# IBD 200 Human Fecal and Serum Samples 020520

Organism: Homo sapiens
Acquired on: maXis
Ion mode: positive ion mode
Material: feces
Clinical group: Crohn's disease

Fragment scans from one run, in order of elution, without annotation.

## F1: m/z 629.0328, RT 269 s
Peak m/z, Abundance
89.0583, 56
133.0830, 100
144.0734, 51
166.0861, 50
177.1080, 69
188.0989, 30
210.1106, 28
221.1319, 24
593.3215, 24
594.3240, 24

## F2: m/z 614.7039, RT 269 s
Peak m/z, Abundance
89.0579, 58
102.0648, 17
124.0780, 20
133.0831, 100
144.0740, 37
166.0862, 36
177.1081, 65
188.0997, 24
210.1112, 18
221.1347, 23

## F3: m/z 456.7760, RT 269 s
Peak m/z, Abundance
73.0264, 24
80.0539, 27
89.0573, 73
102.0649, 45
124.0780, 26
133.0827, 100
137.0604, 13
144.0740, 11
166.0844, 14
177.1078, 44

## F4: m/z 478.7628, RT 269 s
Peak m/z, Abundance
89.0575, 72
102.0654, 26
124.0782, 30
133.0823, 100
144.0736, 59
166.0880, 28
177.1081, 58
315.2242, 27
375.2451, 26
477.2379, 23

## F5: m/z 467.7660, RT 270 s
Peak m/z, Abundance
73.0270, 26
80.0531, 31
87.0422, 12
89.0579, 67
102.0656, 46
124.0778, 35
133.0829, 100
144.0729, 10
155.0965, 15
177.1083, 41

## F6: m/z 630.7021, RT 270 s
Peak m/z, Abundance
89.0564, 54
124.0755, 22
133.0810, 100
144.0720, 48
166.0834, 38
177.1061, 61
188.0956, 30
210.1089, 19
221.1309, 20
232.1193, 18

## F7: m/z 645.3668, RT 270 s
Peak m/z, Abundance
89.0568, 57
102.0640, 17
124.0759, 17
133.0807, 100
144.0714, 47
166.0838, 38
177.1058, 59
188.0962, 32
210.1088, 26
221.1305, 27

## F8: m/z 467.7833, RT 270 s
Peak m/z, Abundance
73.0259, 18
80.0512, 23
87.0406, 15
89.0565, 79
102.0633, 52
124.0757, 33
133.0806, 100
144.0723, 15
146.0876, 14
177.1069, 20

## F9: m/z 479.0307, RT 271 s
Peak m/z, Abundance
73.0259, 21
80.0515, 13
87.0406, 14
89.0563, 96
102.0639, 61
124.0757, 54
133.0810, 100
144.0715, 23
146.0882, 20
177.1059, 69

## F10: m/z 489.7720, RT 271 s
Peak m/z, Abundance
73.0259, 14
80.0517, 20
89.0568, 73
102.0636, 42
124.0758, 31
133.0807, 100
144.0717, 36
166.0839, 29
177.1049, 68
188.0957, 20

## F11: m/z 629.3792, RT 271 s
Peak m/z, Abundance
89.0566, 44
102.0639, 17
124.0760, 18
133.0808, 100
144.0711, 36
166.0839, 24
177.1053, 48
188.0954, 17
221.1306, 20
594.3163, 31

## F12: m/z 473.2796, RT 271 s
Peak m/z, Abundance
80.0521, 20
89.0564, 72
102.0640, 43
124.0753, 21
133.0815, 100
144.0712, 27
146.0877, 14
166.0839, 22
177.1048, 41
221.1266, 15

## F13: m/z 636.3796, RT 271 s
Peak m/z, Abundance
89.0565, 47
102.0636, 19
124.0765, 31
133.0809, 100
146.0884, 14
155.0932, 26
166.0832, 14
177.1053, 72
188.0959, 15
221.1293, 17

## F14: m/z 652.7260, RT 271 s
Peak m/z, Abundance
89.0560, 51
102.0636, 25
124.0755, 23
133.0805, 100
146.0878, 20
155.0920, 19
166.0828, 15
177.1052, 49
188.0949, 15
221.1287, 21

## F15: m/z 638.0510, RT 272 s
Peak m/z, Abundance
89.0564, 45
102.0630, 18
124.0750, 31
133.0801, 100
144.0703, 15
146.0876, 19
155.0928, 31
166.0829, 22
177.1051, 69
221.1298, 22

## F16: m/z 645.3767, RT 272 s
Peak m/z, Abundance
89.0558, 68
124.0755, 19
133.0802, 100
144.0714, 44
166.0831, 52
177.1055, 67
188.0952, 35
210.1082, 20
221.1297, 25
232.1201, 19

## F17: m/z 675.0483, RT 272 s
Peak m/z, Abundance
89.0557, 51
124.0754, 23
133.0808, 100
144.0706, 50
166.0828, 52
177.1044, 78
188.0947, 38
210.1081, 29
221.1296, 28
232.1204, 26

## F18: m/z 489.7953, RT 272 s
Peak m/z, Abundance
73.0257, 12
80.0512, 19
89.0562, 65
102.0636, 38
124.0756, 36
133.0805, 100
146.0872, 17
155.0928, 12
166.0834, 9
177.1043, 44

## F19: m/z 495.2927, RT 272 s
Peak m/z, Abundance
89.0558, 63
102.0634, 30
124.0747, 36
133.0805, 100
144.0713, 44
155.0927, 17
166.0832, 22
177.1056, 60
221.1308, 16
414.3198, 39

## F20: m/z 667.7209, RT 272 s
Peak m/z, Abundance
89.0563, 45
102.0636, 19
124.0755, 25
133.0802, 100
144.0708, 18
155.0927, 26
166.0823, 16
177.1044, 65
199.1166, 17
221.1298, 21

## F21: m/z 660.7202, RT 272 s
Peak m/z, Abundance
89.0565, 44
124.0762, 19
133.0803, 100
144.0711, 49
146.0883, 19
166.0834, 42
177.1054, 77
188.0956, 32
210.1069, 21
221.1287, 31

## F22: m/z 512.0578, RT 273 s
Peak m/z, Abundance
73.0269, 18
80.0525, 20
89.0573, 74
102.0646, 37
124.0770, 37
133.0819, 100
144.0720, 15
146.0898, 15
155.0943, 14
177.1071, 41

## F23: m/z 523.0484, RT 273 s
Peak m/z, Abundance
80.0525, 17
89.0573, 77
102.0647, 34
124.0768, 37
133.0818, 100
144.0724, 30
146.0893, 16
166.0844, 26
177.1068, 41
188.0965, 18

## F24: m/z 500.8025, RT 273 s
Peak m/z, Abundance
73.0261, 15
80.0527, 18
87.0423, 14
89.0573, 72
102.0647, 44
124.0767, 50
133.0821, 100
146.0915, 16
155.0940, 16
177.1071, 46

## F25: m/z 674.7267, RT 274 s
Peak m/z, Abundance
89.0573, 47
133.0818, 100
144.0725, 41
146.0904, 24
166.0844, 57
177.1073, 78
188.0973, 37
210.1117, 27
221.1313, 32
232.1224, 23

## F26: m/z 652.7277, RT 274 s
Peak m/z, Abundance
89.0569, 46
102.0657, 25
124.0774, 17
133.0816, 100
134.0857, 13
146.0907, 17
155.0941, 33
177.1068, 53
199.1204, 16
221.1326, 16

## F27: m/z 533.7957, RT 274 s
Peak m/z, Abundance
89.0572, 54
102.0645, 28
124.0771, 30
133.0819, 100
144.0731, 41
146.0894, 14
166.0852, 33
177.1073, 48
188.0980, 23
221.1321, 17

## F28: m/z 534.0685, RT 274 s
Peak m/z, Abundance
80.0535, 23
89.0585, 73
102.0660, 40
124.0789, 39
133.0839, 100
144.0749, 20
146.0915, 14
155.0970, 14
166.0876, 13
177.1097, 45

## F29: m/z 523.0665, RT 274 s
Peak m/z, Abundance
73.0278, 13
80.0538, 17
89.0582, 62
102.0661, 41
124.0785, 41
133.0840, 100
146.0908, 18
155.0969, 15
166.0877, 15
177.1099, 40

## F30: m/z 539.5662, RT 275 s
Peak m/z, Abundance
89.0584, 65
102.0658, 26
124.0789, 33
133.0836, 100
144.0746, 44
146.0916, 17
166.0875, 28
177.1092, 54
188.0995, 20
221.1346, 18

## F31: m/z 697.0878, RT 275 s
Peak m/z, Abundance
89.0586, 44
102.0658, 18
124.0786, 27
133.0840, 100
146.0908, 19
155.0972, 23
166.0872, 21
177.1093, 57
188.1010, 19
221.1348, 22

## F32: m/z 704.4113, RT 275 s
Peak m/z, Abundance
89.0584, 53
133.0837, 100
144.0747, 29
166.0875, 49
177.1096, 71
188.0993, 49
210.1128, 21
221.1351, 36
232.1261, 20
254.1379, 23

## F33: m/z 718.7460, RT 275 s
Peak m/z, Abundance
89.0589, 58
124.0787, 23
133.0840, 100
144.0745, 40
155.0972, 26
166.0873, 34
177.1088, 84
188.1003, 51
210.1123, 41
221.1347, 38

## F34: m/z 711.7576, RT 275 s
Peak m/z, Abundance
89.0583, 46
102.0660, 14
124.0789, 21
133.0836, 100
146.0916, 14
155.0965, 19
166.0871, 14
177.1102, 65
199.1224, 19
221.1349, 26

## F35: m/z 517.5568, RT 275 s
Peak m/z, Abundance
73.0279, 17
80.0532, 28
89.0586, 68
102.0663, 36
124.0791, 29
133.0842, 100
144.0745, 35
146.0917, 19
166.0868, 34
177.1099, 63

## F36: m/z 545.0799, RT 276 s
Peak m/z, Abundance
73.0281, 13
80.0542, 19
89.0590, 66
102.0669, 37
124.0792, 43
133.0848, 100
144.0757, 16
146.0926, 15
166.0886, 14
177.1110, 44

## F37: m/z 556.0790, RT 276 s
Peak m/z, Abundance
80.0542, 16
89.0591, 60
102.0668, 40
124.0796, 40
133.0845, 100
144.0758, 17
146.0922, 21
155.0975, 17
166.0884, 15
177.1109, 42

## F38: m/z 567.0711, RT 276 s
Peak m/z, Abundance
89.0593, 70
102.0666, 26
124.0795, 30
133.0844, 100
144.0754, 42
146.0922, 16
166.0884, 30
177.1111, 50
188.1017, 20
565.5549, 15

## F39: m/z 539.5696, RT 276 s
Peak m/z, Abundance
89.0590, 72
102.0666, 37
124.0790, 32
133.0846, 100
144.0757, 31
146.0924, 18
166.0882, 32
177.1116, 48
188.1003, 15
221.1358, 16

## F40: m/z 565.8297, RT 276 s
Peak m/z, Abundance
89.0590, 57
102.0664, 30
124.0798, 34
133.0845, 100
144.0755, 27
146.0921, 18
155.0979, 17
166.0884, 24
177.1104, 52
188.1010, 15

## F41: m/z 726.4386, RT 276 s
Peak m/z, Abundance
89.0593, 44
124.0793, 24
133.0849, 100
146.0937, 21
155.0973, 30
177.1106, 68
188.1017, 17
199.1228, 19
221.1366, 33
243.1482, 15

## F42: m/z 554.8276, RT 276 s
Peak m/z, Abundance
80.0543, 15
89.0591, 60
102.0664, 32
124.0797, 41
133.0847, 100
144.0754, 15
146.0923, 14
155.0977, 16
166.0882, 15
177.1105, 45

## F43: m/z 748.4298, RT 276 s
Peak m/z, Abundance
89.0590, 46
133.0842, 100
144.0757, 34
166.0878, 35
177.1105, 63
188.1011, 32
210.1155, 34
221.1367, 36
232.1273, 23
254.1411, 25

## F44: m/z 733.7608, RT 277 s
Peak m/z, Abundance
89.0592, 58
133.0846, 100
144.0763, 31
146.0911, 29
166.0889, 32
177.1105, 80
188.1004, 28
210.1146, 30
221.1367, 23
232.1270, 23

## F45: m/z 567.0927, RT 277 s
Peak m/z, Abundance
89.0596, 69
102.0672, 35
124.0802, 40
133.0855, 100
144.0768, 16
146.0935, 25
155.0983, 17
166.0895, 14
177.1116, 48
221.1383, 15

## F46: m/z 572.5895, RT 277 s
Peak m/z, Abundance
89.0594, 64
102.0675, 27
124.0803, 35
133.0856, 100
144.0767, 36
146.0933, 20
166.0895, 30
177.1117, 57
188.1026, 27
210.1156, 19

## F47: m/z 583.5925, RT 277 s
Peak m/z, Abundance
89.0597, 57
102.0676, 27
124.0803, 33
133.0855, 100
144.0765, 33
146.0933, 20
166.0897, 28
177.1116, 50
188.1028, 22
210.1158, 15

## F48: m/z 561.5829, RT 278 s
Peak m/z, Abundance
89.0594, 62
102.0671, 32
124.0802, 36
133.0857, 100
144.0764, 28
146.0931, 22
166.0896, 27
177.1114, 45
188.1031, 15
221.1375, 19

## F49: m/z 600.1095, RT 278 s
Peak m/z, Abundance
80.0511, 14
89.0559, 71
102.0630, 30
124.0750, 36
133.0798, 100
144.0705, 18
146.0872, 18
155.0918, 19
166.0823, 13
177.1044, 49

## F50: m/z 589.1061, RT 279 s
Peak m/z, Abundance
89.0557, 54
102.0627, 36
124.0748, 36
133.0797, 100
144.0700, 18
146.0865, 21
155.0919, 25
166.0820, 14
177.1041, 52
221.1283, 17

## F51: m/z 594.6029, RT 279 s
Peak m/z, Abundance
89.0557, 57
102.0629, 26
124.0754, 35
133.0800, 100
144.0698, 39
146.0868, 21
166.0827, 36
177.1042, 57
188.0949, 23
221.1282, 18

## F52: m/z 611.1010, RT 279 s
Peak m/z, Abundance
89.0558, 54
102.0630, 33
124.0752, 33
133.0799, 100
144.0702, 20
146.0873, 20
155.0918, 20
166.0822, 19
177.1041, 56
221.1283, 15

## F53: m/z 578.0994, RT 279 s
Peak m/z, Abundance
87.0404, 11
89.0561, 54
102.0629, 36
124.0748, 40
133.0800, 100
144.0698, 12
146.0869, 24
155.0919, 21
177.1042, 43
221.1278, 16

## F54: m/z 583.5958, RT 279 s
Peak m/z, Abundance
89.0559, 55
102.0631, 26
124.0749, 44
133.0797, 100
144.0701, 26
146.0870, 20
166.0820, 28
177.1044, 45
188.0937, 20
221.1290, 19

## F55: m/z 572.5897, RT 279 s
Peak m/z, Abundance
89.0558, 71
102.0630, 49
124.0750, 39
133.0798, 100
144.0697, 35
146.0874, 22
155.0924, 21
166.0833, 36
177.1033, 58
188.0941, 22

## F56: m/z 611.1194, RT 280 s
Peak m/z, Abundance
89.0574, 66
102.0648, 31
124.0771, 36
133.0821, 100
144.0725, 16
146.0898, 19
155.0943, 19
166.0849, 15
177.1075, 49
221.1320, 17

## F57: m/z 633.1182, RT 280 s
Peak m/z, Abundance
89.0574, 46
102.0648, 23
124.0772, 28
133.0819, 100
144.0729, 18
146.0898, 20
155.0943, 19
166.0853, 18
177.1073, 56
221.1320, 20

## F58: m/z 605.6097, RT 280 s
Peak m/z, Abundance
89.0573, 48
102.0645, 32
124.0771, 35
133.0819, 100
144.0724, 33
146.0895, 19
155.0942, 19
166.0848, 32
177.1072, 52
188.0979, 21

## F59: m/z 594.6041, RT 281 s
Peak m/z, Abundance
89.0571, 67
102.0648, 26
124.0769, 29
133.0819, 100
144.0725, 22
146.0892, 25
155.0948, 16
166.0851, 36
177.1071, 64
188.0988, 20

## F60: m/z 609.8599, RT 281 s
Peak m/z, Abundance
89.0572, 53
102.0645, 31
124.0770, 37
133.0821, 100
144.0729, 13
146.0896, 28
155.0943, 20
166.0852, 15
177.1071, 52
221.1317, 13

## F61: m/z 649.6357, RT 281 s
Peak m/z, Abundance
89.0630, 56
102.0710, 24
124.0847, 33
133.0903, 100
144.0820, 33
146.0986, 28
166.0952, 31
177.1181, 66
188.1095, 26
221.1457, 26

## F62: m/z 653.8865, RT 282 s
Peak m/z, Abundance
87.0473, 12
89.0629, 51
102.0711, 25
124.0848, 33
133.0904, 100
146.0986, 21
155.1043, 24
177.1181, 59
199.1319, 13
221.1458, 21

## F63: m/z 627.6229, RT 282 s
Peak m/z, Abundance
89.0627, 59
102.0709, 34
124.0849, 33
133.0903, 100
144.0815, 27
146.0984, 30
155.1038, 22
166.0950, 28
177.1180, 65
188.1091, 25

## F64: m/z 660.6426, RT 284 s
Peak m/z, Abundance
89.0622, 55
102.0703, 23
124.0839, 36
133.0894, 100
144.0805, 33
146.0973, 20
166.0947, 31
177.1174, 57
188.1082, 22
221.1457, 20

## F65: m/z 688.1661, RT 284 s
Peak m/z, Abundance
89.0606, 49
102.0684, 24
124.0816, 36
133.0867, 100
146.0949, 25
155.1001, 26
166.0908, 15
177.1136, 65
199.1269, 16
221.1404, 26

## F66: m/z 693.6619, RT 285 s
Peak m/z, Abundance
89.0604, 60
102.0682, 24
124.0815, 32
133.0869, 100
144.0779, 29
146.0950, 24
166.0917, 28
177.1131, 67
188.1042, 24
221.1405, 24

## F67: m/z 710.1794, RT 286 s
Peak m/z, Abundance
87.0450, 11
89.0610, 48
102.0684, 21
124.0822, 26
133.0873, 100
146.0956, 25
155.1009, 24
177.1142, 59
199.1276, 16
221.1410, 19

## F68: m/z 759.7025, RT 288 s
Peak m/z, Abundance
89.0616, 45
124.0827, 26
133.0883, 100
146.0960, 23
155.1017, 20
166.0930, 21
177.1153, 71
188.1067, 22
199.1297, 21
221.1421, 34

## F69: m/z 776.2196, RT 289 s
Peak m/z, Abundance
89.0600, 45
124.0809, 26
133.0862, 100
146.0939, 24
155.0990, 25
168.1072, 15
177.1125, 75
199.1260, 23
221.1386, 35
265.1656, 18

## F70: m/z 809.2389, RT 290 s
Peak m/z, Abundance
89.0596, 46
102.0672, 19
124.0800, 27
133.0854, 100
146.0933, 26
155.0987, 25
177.1116, 77
199.1249, 22
221.1376, 40
265.1634, 20

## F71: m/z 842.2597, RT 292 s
Peak m/z, Abundance
89.0593, 43
102.0670, 14
124.0801, 20
133.0851, 100
146.0932, 23
155.0980, 18
177.1109, 68
199.1243, 25
221.1366, 39
265.1640, 15

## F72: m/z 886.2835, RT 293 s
Peak m/z, Abundance
89.0572, 49
124.0764, 19
133.0818, 100
146.0891, 21
155.0945, 18
177.1067, 82
199.1189, 30
221.1315, 46
243.1442, 20
265.1555, 22

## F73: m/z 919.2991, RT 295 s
Peak m/z, Abundance
89.0555, 43
117.0851, 17
133.0797, 100
146.0865, 17
155.0917, 23
177.1038, 84
199.1153, 29
210.1053, 18
221.1286, 34
265.1526, 22

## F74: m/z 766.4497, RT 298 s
Peak m/z, Abundance
89.0584, 64
124.0795, 36
133.0842, 100
144.0745, 25
146.0917, 28
155.0971, 24
166.0866, 25
177.1098, 65
188.1005, 30
221.1349, 30

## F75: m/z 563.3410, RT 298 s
Peak m/z, Abundance
73.0273, 31
80.0530, 20
87.0428, 20
89.0585, 100
102.0663, 48
124.0790, 30
133.0840, 84
144.0748, 18
146.0919, 15
177.1097, 45

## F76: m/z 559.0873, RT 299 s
Peak m/z, Abundance
73.0274, 24
80.0536, 24
89.0584, 62
102.0664, 37
124.0787, 54
133.0841, 100
144.0747, 27
146.0916, 25
166.0871, 21
177.1098, 55

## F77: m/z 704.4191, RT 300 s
Peak m/z, Abundance
87.0435, 17
89.0590, 65
102.0665, 31
124.0791, 33
133.0847, 100
144.0766, 22
146.0924, 33
166.0884, 29
177.1102, 53
188.1017, 18

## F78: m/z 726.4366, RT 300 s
Peak m/z, Abundance
89.0591, 47
102.0668, 23
124.0798, 48
133.0843, 100
144.0757, 21
146.0919, 25
155.0975, 22
166.0886, 27
177.1102, 56
221.1360, 21

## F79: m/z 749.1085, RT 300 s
Peak m/z, Abundance
89.0590, 49
102.0666, 27
124.0796, 35
133.0845, 100
144.0754, 25
146.0910, 23
166.0887, 24
177.1109, 53
188.1011, 22
221.1356, 21

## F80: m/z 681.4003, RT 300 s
Peak m/z, Abundance
89.0590, 53
102.0663, 33
124.0793, 50
133.0848, 100
144.0752, 21
146.0925, 30
155.0976, 20
166.0883, 31
177.1110, 79
210.1148, 21

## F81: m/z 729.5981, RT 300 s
Peak m/z, Abundance
89.0592, 51
102.0670, 26
124.0798, 24
133.0845, 100
146.0915, 27
166.0887, 25
168.1059, 17
177.1101, 67
221.1363, 22
232.1259, 15

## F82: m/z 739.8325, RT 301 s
Peak m/z, Abundance
89.0593, 39
102.0682, 24
124.0801, 35
133.0853, 100
146.0943, 48
155.0971, 23
166.0883, 25
177.1107, 76
188.1008, 26
221.1354, 27

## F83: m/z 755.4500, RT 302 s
Peak m/z, Abundance
89.0587, 55
124.0790, 21
133.0848, 100
146.0902, 18
155.0975, 25
177.1111, 61
188.1010, 19
199.1232, 20
221.1370, 22
265.1613, 20

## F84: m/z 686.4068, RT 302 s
Peak m/z, Abundance
89.0593, 61
102.0666, 27
124.0791, 43
133.0851, 100
146.0928, 25
155.0972, 19
166.0892, 24
177.1105, 66
188.1013, 30
221.1386, 25

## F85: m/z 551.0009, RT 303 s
Peak m/z, Abundance
80.0537, 17
89.0592, 65
102.0679, 32
124.0792, 48
133.0845, 100
144.0767, 35
146.0923, 25
166.0894, 18
177.1106, 62
549.3958, 16

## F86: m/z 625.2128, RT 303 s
Peak m/z, Abundance
89.0591, 7
102.0669, 3
124.0797, 3
133.0848, 8
177.1115, 4
477.9869, 5
540.0025, 12
558.0128, 4
622.0253, 100
623.0286, 21

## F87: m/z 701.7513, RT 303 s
Peak m/z, Abundance
89.0596, 73
102.0668, 29
124.0798, 48
133.0851, 100
144.0757, 30
146.0918, 32
166.0894, 33
177.1122, 53
188.1006, 22
221.1362, 38

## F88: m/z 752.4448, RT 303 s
Peak m/z, Abundance
89.0591, 46
102.0669, 23
124.0788, 56
133.0851, 100
144.0760, 35
166.0891, 29
177.1124, 44
188.1027, 38
210.1161, 21
221.1360, 19

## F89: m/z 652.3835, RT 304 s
Peak m/z, Abundance
89.0595, 41
102.0674, 25
124.0800, 45
133.0857, 100
144.0760, 16
146.0933, 23
155.0985, 17
166.0901, 21
177.1117, 48
232.1294, 16

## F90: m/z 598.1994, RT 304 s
Peak m/z, Abundance
73.0281, 37
80.0547, 32
89.0597, 100
102.0672, 44
124.0798, 36
133.0855, 80
146.0942, 15
166.0875, 15
177.1123, 23
180.1028, 17

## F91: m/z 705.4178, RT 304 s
Peak m/z, Abundance
89.0600, 45
102.0676, 36
124.0801, 42
133.0857, 100
146.0937, 43
155.0986, 31
166.0906, 31
168.1067, 33
177.1123, 85
221.1381, 37

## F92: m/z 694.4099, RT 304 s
Peak m/z, Abundance
80.0549, 18
89.0600, 42
102.0670, 17
124.0807, 32
133.0855, 100
146.0931, 22
166.0890, 29
177.1114, 73
188.1028, 24
232.1263, 18

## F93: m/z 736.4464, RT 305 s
Peak m/z, Abundance
89.0597, 28
124.0804, 37
133.0855, 100
146.0936, 25
155.0980, 24
168.1067, 21
177.1116, 72
188.0993, 24
221.1387, 22
434.2216, 20

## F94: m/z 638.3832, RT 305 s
Peak m/z, Abundance
89.0596, 54
102.0671, 38
124.0805, 45
133.0859, 100
144.0765, 16
146.0935, 33
155.0989, 14
166.0900, 22
177.1124, 55
221.1381, 17

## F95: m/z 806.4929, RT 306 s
Peak m/z, Abundance
89.0597, 32
102.0666, 17
133.0854, 36
144.0761, 22
146.0925, 14
180.1020, 57
209.1284, 38
305.1874, 42
513.3066, 100
514.3148, 36

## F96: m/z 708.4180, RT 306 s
Peak m/z, Abundance
89.0593, 55
102.0675, 40
124.0795, 54
133.0855, 100
146.0929, 38
155.0980, 24
166.0903, 25
177.1112, 77
199.1234, 26
221.1362, 34

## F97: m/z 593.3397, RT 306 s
Peak m/z, Abundance
73.0282, 21
80.0545, 38
89.0594, 64
102.0677, 44
124.0802, 59
133.0859, 100
144.0759, 25
146.0935, 38
166.0898, 22
177.1118, 66

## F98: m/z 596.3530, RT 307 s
Peak m/z, Abundance
89.0595, 60
102.0680, 46
124.0799, 43
133.0856, 100
144.0759, 27
155.0983, 25
166.0895, 33
177.1125, 60
180.1022, 24
430.2687, 44

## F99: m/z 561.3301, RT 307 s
Peak m/z, Abundance
80.0550, 30
89.0604, 61
102.0679, 52
124.0815, 57
133.0858, 100
144.0757, 28
146.0924, 22
155.0990, 27
177.1110, 52
188.1014, 18

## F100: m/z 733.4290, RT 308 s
Peak m/z, Abundance
87.0435, 17
89.0592, 49
102.0673, 22
124.0804, 21
133.0856, 100
146.0939, 28
155.0983, 27
168.1058, 15
177.1119, 52
221.1385, 23
